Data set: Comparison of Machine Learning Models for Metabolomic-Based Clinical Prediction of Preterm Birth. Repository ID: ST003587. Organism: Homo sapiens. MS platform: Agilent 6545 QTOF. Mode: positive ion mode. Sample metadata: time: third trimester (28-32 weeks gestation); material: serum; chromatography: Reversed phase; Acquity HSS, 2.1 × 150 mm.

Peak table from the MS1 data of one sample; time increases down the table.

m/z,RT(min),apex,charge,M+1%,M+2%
289.641,10.46,1.6e3,2,41,-
104.106,10.46,9.0e2,-,-,-
636.404,10.46,7.1e2,2,75,-
290.639,10.46,6.8e2,-,-,-
380.335,10.47,5.3e2,-,-,-
298.345,10.47,5.0e2,-,-,-
396.330,10.47,4.9e2,-,-,-
545.379,10.47,8.0e2,1,36,-
459.294,10.49,2.9e3,1,32,-
476.320,10.49,2.8e3,1,22,-
482.359,10.49,2.0e3,1,23,-
199.093,10.49,1.6e3,-,-,-
277.179,10.49,1.3e3,-,-,-
318.062,10.49,7.0e2,-,-,-
497.241,10.49,6.3e2,-,-,-
260.657,10.49,5.6e2,-,-,-
441.283,10.49,5.2e2,-,-,-
502.325,10.49,4.7e2,-,-,-
315.134,10.50,2.9e3,1,17,-
161.096,10.50,2.6e3,1,12,-
203.107,10.50,1.2e3,-,-,-
480.343,10.50,1.2e3,-,-,-
57.069,10.50,9.5e2,-,-,-
259.063,10.50,7.3e2,-,-,-
418.740,10.50,6.2e2,2,44,-
503.257,10.50,6.2e2,-,-,-
258.110,10.50,4.6e2,-,-,-
575.332,10.50,2.7e3,1,29,-
249.124,10.50,1.7e3,2,29,-
300.089,10.50,5.8e2,-,-,-
361.131,10.50,5.4e2,-,-,-
367.148,10.50,5.4e2,-,-,-
178.580,10.51,6.2e2,-,-,-
494.840,10.53,8.6e2,2,61,-
497.819,10.54,1.3e3,-,-,-
497.318,10.55,2.1e3,1,20,-
283.223,10.56,8.6e2,-,-,-
614.892,10.56,6.5e2,-,-,-
547.380,10.57,8.5e2,-,-,-
737.500,10.59,1.6e3,1,33,-
614.391,10.59,8.4e2,-,-,-
380.245,10.60,4.5e2,-,-,-
397.197,10.60,5.0e2,-,-,-
592.378,10.62,1.3e3,2,54,-
317.208,10.62,6.0e2,-,-,-
475.305,10.63,2.5e3,2,44,-
140.951,10.63,7.6e2,-,-,-
399.198,10.64,1.1e3,-,-,-
236.164,10.64,9.7e2,-,-,-
335.182,10.65,2.0e3,1,19,-
472.827,10.65,9.2e2,-,-,-
589.900,10.65,4.7e2,-,-,-
421.231,10.65,1.2e3,-,-,-
399.249,10.65,6.7e2,-,-,-
161.096,10.65,5.7e2,-,-,-
178.580,10.66,2.7e3,2,18,-
199.093,10.66,1.6e3,2,24,-
262.143,10.66,1.4e3,-,-,-
464.312,10.68,9.8e2,-,-,-
299.197,10.68,6.1e2,-,-,-
283.223,10.69,9.4e2,-,-,-
570.866,10.70,8.1e2,-,-,-
69.994,10.72,3.1e3,-,-,-
371.275,10.72,7.7e2,-,-,-
311.197,10.72,5.2e2,-,-,-
570.365,10.72,1.3e3,-,-,-
567.887,10.72,5.9e2,2,60,-
693.474,10.74,1.2e3,1,40,-
327.250,10.74,8.7e2,-,-,-
397.197,10.75,5.6e2,-,-,-
453.292,10.76,2.1e3,2,55,-
331.186,10.76,1.1e3,-,-,-
335.124,10.80,1.2e3,-,-,-
78.999,10.80,4.5e2,-,-,-
367.186,10.80,1.0e3,-,-,-
281.172,10.80,8.6e2,-,-,-
567.348,10.81,1.4e3,1,25,-
545.874,10.81,6.3e2,-,-,-
665.425,10.82,4.7e2,2,67,-
548.352,10.82,1.6e3,1,25,-
450.814,10.82,7.8e2,-,-,-
295.165,10.84,7.8e2,-,-,-
546.375,10.85,4.5e2,-,-,-
409.197,10.85,2.2e3,1,24,-
508.374,10.86,6.6e2,-,-,-
548.853,10.87,1.0e3,-,-,-
431.780,10.87,6.5e2,-,-,-
431.279,10.88,1.3e3,-,-,-
649.447,10.89,8.8e2,1,36,-
402.263,10.89,8.6e2,-,-,-
314.304,10.91,8.6e2,-,-,-
319.223,10.91,5.2e2,-,-,-
331.186,10.91,5.1e2,-,-,-
339.157,10.91,2.5e3,1,20,45
518.367,10.91,2.1e3,1,31,-
695.396,10.91,9.7e2,1,39,-
490.335,10.91,5.0e2,-,-,-
517.272,10.92,5.9e2,-,-,-
839.568,10.92,5.6e2,-,-,-
371.275,10.92,5.4e2,-,-,-
298.129,10.92,4.9e2,-,-,-
140.068,10.92,7.8e2,-,-,-
239.131,10.92,6.2e2,-,-,-
369.126,10.92,5.0e2,-,-,-
341.127,10.93,4.6e2,-,-,-
280.160,10.93,9.6e2,-,-,-
643.412,10.93,5.4e2,2,70,-
182.961,10.94,5.0e2,-,-,-
428.801,10.95,4.7e2,-,-,-
200.084,10.96,4.7e2,-,-,-
279.158,10.96,3.0e3,-,-,-
579.291,10.96,1.8e3,-,-,-
526.840,10.96,1.1e3,-,-,-
523.861,10.96,5.7e2,-,-,-
409.197,10.97,2.0e3,1,23,-
411.092,10.97,9.8e2,-,-,-
325.219,10.97,9.8e2,-,-,-
580.294,10.98,6.0e2,-,-,-
526.339,10.98,1.5e3,-,-,-
402.262,11.00,5.6e2,-,-,-
591.405,11.01,5.0e2,-,-,-
354.262,11.02,1.2e3,1,29,-
547.379,11.03,7.3e2,-,-,-
621.398,11.03,6.6e2,2,73,-
795.542,11.04,5.7e2,-,-,-
353.207,11.05,7.3e2,-,-,-
372.252,11.05,4.7e2,-,-,-
501.848,11.06,5.2e2,-,-,-
504.326,11.07,1.5e3,2,51,-
503.353,11.08,1.1e3,-,-,-
409.265,11.08,8.3e2,2,54,-
327.228,11.08,4.8e2,-,-,-
331.223,11.09,1.0e3,-,-,-
459.327,11.09,1.7e3,1,23,-
284.226,11.11,5.7e2,-,-,-
415.301,11.11,2.5e3,1,23,-
350.325,11.12,5.1e2,-,-,-
186.583,11.13,8.7e2,-,-,-
371.275,11.13,3.1e3,1,20,-
599.386,11.13,7.5e2,-,-,-
482.814,11.19,6.1e2,-,-,-
297.239,11.19,6.8e2,-,-,-
479.835,11.19,4.6e2,-,-,-
751.516,11.20,5.1e2,-,-,-
361.176,11.21,1.5e3,1,26,-
482.319,11.22,3.1e3,-,-,-
545.307,11.22,5.6e2,-,-,-
577.874,11.22,4.8e2,-,-,-
581.364,11.23,9.5e2,1,34,-
504.315,11.23,6.0e2,-,-,-
574.894,11.23,4.6e2,-,-,-
483.324,11.23,7.0e2,-,-,-
577.372,11.24,7.2e2,-,-,-
299.197,11.24,5.1e2,-,-,-
349.176,11.27,1.3e3,-,-,-
391.186,11.28,7.3e2,-,-,-
203.971,11.29,5.1e2,-,-,-
223.987,11.29,5.3e2,-,-,-
385.167,11.30,5.2e2,-,-,-
439.187,11.31,1.1e3,1,28,38
532.382,11.32,7.4e2,-,-,-
211.112,11.32,5.8e2,-,-,-
509.307,11.33,1.1e3,1,34,-
460.299,11.33,9.2e2,-,-,-
321.238,11.33,6.1e2,-,-,-
555.861,11.34,4.5e2,-,-,-
384.252,11.34,4.9e2,-,-,-
460.801,11.35,4.7e2,-,-,-
361.176,11.35,1.5e3,1,24,-
555.360,11.37,7.6e2,-,-,-
201.975,11.42,1.2e3,-,-,-
315.228,11.43,6.3e2,-,-,-
605.422,11.44,5.0e2,-,-,-
336.288,11.44,8.0e2,-,-,-
479.260,11.44,5.4e2,-,-,-
327.228,11.45,5.3e2,-,-,-
723.427,11.46,7.7e2,1,47,-
139.987,11.46,4.6e2,-,-,-
561.396,11.47,7.3e2,-,-,-
524.369,11.48,7.7e2,-,-,-
353.172,11.50,5.8e2,-,-,-
438.286,11.50,5.5e2,-,-,-
517.370,11.51,6.2e2,-,-,-
533.346,11.54,6.4e2,-,-,-
473.343,11.55,5.8e2,-,-,-
429.317,11.58,5.7e2,-,-,-
512.502,11.61,1.8e3,1,34,-
325.198,11.63,5.9e2,-,-,-
331.222,11.64,4.9e2,-,-,-
511.333,11.66,5.8e2,-,-,-
101.070,11.67,4.9e2,-,-,-
311.218,11.68,6.2e2,-,-,-
549.338,11.71,8.6e2,-,-,-
315.228,11.76,1.5e3,1,28,-
297.239,11.76,1.3e3,-,-,-
341.265,11.76,9.0e2,-,-,-
385.291,11.76,5.1e2,-,-,-
199.169,11.77,1.5e3,-,-,-
481.348,11.77,5.6e2,-,-,-
111.116,11.78,1.4e3,-,-,-
